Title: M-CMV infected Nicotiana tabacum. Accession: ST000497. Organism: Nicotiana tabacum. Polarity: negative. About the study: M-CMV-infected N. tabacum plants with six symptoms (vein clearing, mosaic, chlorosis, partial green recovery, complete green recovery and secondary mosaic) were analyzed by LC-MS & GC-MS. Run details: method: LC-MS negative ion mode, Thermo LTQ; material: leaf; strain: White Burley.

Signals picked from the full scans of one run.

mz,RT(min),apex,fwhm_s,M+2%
88.2,3.04,6.0e3,15,-
299.1,3.04,1.8e3,3,-
453.3,3.04,7.2e2,4,-
357.3,3.05,2.2e3,4,-
404.3,3.05,1.9e3,5,-
305.2,3.05,1.6e3,2,-
368.9,3.06,1.7e3,3,-
821.3,3.06,1.0e3,2,-
781.2,3.06,1.0e3,3,-
485.3,3.07,3.5e3,3,-
325.1,3.07,1.0e3,2,-
647.1,3.08,4.0e3,2,18
684.4,3.08,3.2e3,2,-
315.1,3.08,2.9e3,3,-
429.2,3.08,1.4e3,3,-
263.2,3.08,7.9e2,5,-
615.3,3.09,4.0e3,3,-
249.1,3.09,3.0e3,3,-
421.2,3.09,1.7e3,3,-
448.3,3.09,1.6e3,3,-
293.2,3.09,1.3e3,4,-
708.3,3.09,1.3e3,2,-
351.2,3.09,1.3e3,4,-
423.2,3.09,1.1e3,4,-
407.1,3.09,8.3e2,2,-
427.3,3.09,8.0e2,5,-
730.7,3.09,7.8e2,5,-
278.7,3.09,7.4e2,5,-
445.3,3.09,6.4e3,2,-
341.2,3.09,3.0e3,3,-
437.3,3.09,1.7e3,3,-
417.3,3.09,1.6e3,2,-
724.4,3.09,1.5e3,4,-
438.3,3.09,9.5e2,3,-
730.2,3.09,8.1e2,4,-
491.3,3.09,7.5e2,7,-
251.0,3.10,1.2e3,5,-
548.4,3.10,1.2e3,5,-
444.6,3.10,8.6e2,5,-
478.4,3.10,7.7e2,4,-
